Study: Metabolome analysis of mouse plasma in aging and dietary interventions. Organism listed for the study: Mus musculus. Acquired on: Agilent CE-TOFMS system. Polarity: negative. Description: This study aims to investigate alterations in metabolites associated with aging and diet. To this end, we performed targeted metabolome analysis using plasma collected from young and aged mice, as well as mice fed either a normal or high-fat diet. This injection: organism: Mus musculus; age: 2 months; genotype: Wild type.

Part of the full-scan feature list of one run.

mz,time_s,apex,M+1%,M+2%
134.044,917,3.2e3,-,-
60.917,917,2.5e3,-,-
92.547,917,2.0e3,-,-
121.521,917,1.7e3,-,-
92.631,917,1.6e3,-,-
61.089,918,3.0e3,-,-
121.598,918,1.7e3,-,-
682.026,918,1.5e3,-,-
141.018,918,1.4e3,-,-
123.989,919,1.6e3,-,-
61.746,919,1.4e3,-,-
60.681,921,3.1e3,-,-
194.993,921,2.8e3,-,-
60.908,922,2.5e3,-,-
121.546,922,1.7e3,-,-
61.719,922,1.6e3,-,-
120.842,923,2.7e3,-,-
294.981,923,2.1e3,-,-
118.355,923,1.9e3,-,-
61.787,923,1.5e3,-,-
58.535,924,2.6e3,-,-
121.188,924,2.2e3,-,-
106.024,924,2.0e3,-,-
120.172,925,7.2e3,-,-
120.798,925,2.9e3,-,-
77.023,925,2.0e3,-,-
152.063,925,1.5e3,-,-
120.280,925,5.4e3,-,-
61.217,927,2.2e3,-,-
92.424,927,2.6e3,-,-
121.367,927,1.8e3,-,-
60.396,928,4.6e3,-,-
61.089,928,3.0e3,-,-
62.116,928,1.4e3,-,-
135.032,929,5.6e3,-,-
61.897,929,1.3e3,-,-
89.027,929,2.0e3,-,-
65.999,929,1.5e3,-,-
60.184,930,6.5e3,-,-
92.313,930,3.4e3,-,-
194.988,930,3.0e3,-,-
117.055,930,2.3e3,-,-
118.716,930,1.6e3,-,-
61.600,931,1.6e3,-,-
121.938,931,1.4e3,-,-
60.432,931,4.5e3,-,-
121.380,931,1.9e3,-,-
62.075,931,1.4e3,-,-
121.983,931,1.3e3,-,-
60.242,932,5.9e3,-,-
60.835,932,2.6e3,-,-
119.980,933,6.4e3,-,-
60.509,933,3.9e3,-,-
58.513,933,2.6e3,-,-
61.445,933,1.8e3,-,-
60.373,935,4.7e3,-,-
123.993,935,1.7e3,-,-
58.624,935,3.6e3,-,-
94.992,935,2.0e3,-,-
58.833,937,4.1e3,-,-
92.313,937,3.3e3,-,-
120.727,937,3.0e3,-,-
61.768,937,1.5e3,-,-
60.184,937,6.5e3,-,-
60.844,938,2.8e3,-,-
61.855,938,1.4e3,-,-
60.799,939,2.8e3,-,-
118.197,939,1.9e3,-,-
61.299,939,2.0e3,-,-
122.279,939,1.3e3,-,-
58.686,940,4.0e3,-,-
134.044,941,2.9e3,-,-
92.223,941,4.2e3,-,-
60.545,943,3.7e3,-,-
58.598,943,3.4e3,-,-
118.577,943,1.8e3,-,-
61.929,943,1.4e3,-,-
60.292,944,5.4e3,-,-
120.624,945,3.4e3,-,-
121.355,945,2.1e3,-,-
124.035,945,2.0e3,-,-
118.033,945,1.8e3,-,-
118.735,945,1.6e3,-,-
61.135,945,2.6e3,-,-
682.029,946,1.3e3,-,-
144.990,947,2.5e3,-,-
61.158,947,2.4e3,-,-
344.976,947,1.5e3,-,-
121.893,947,1.4e3,-,-
62.031,948,2.4e3,-,-
61.636,948,1.6e3,-,-
123.989,948,1.5e3,-,-
124.040,949,1.8e3,-,-
60.405,950,4.3e3,-,-
60.944,951,2.4e3,-,-
92.190,952,5.5e3,-,-
92.336,952,3.2e3,-,-
118.184,952,2.1e3,-,-
118.570,952,1.9e3,-,-
123.993,952,1.5e3,-,-
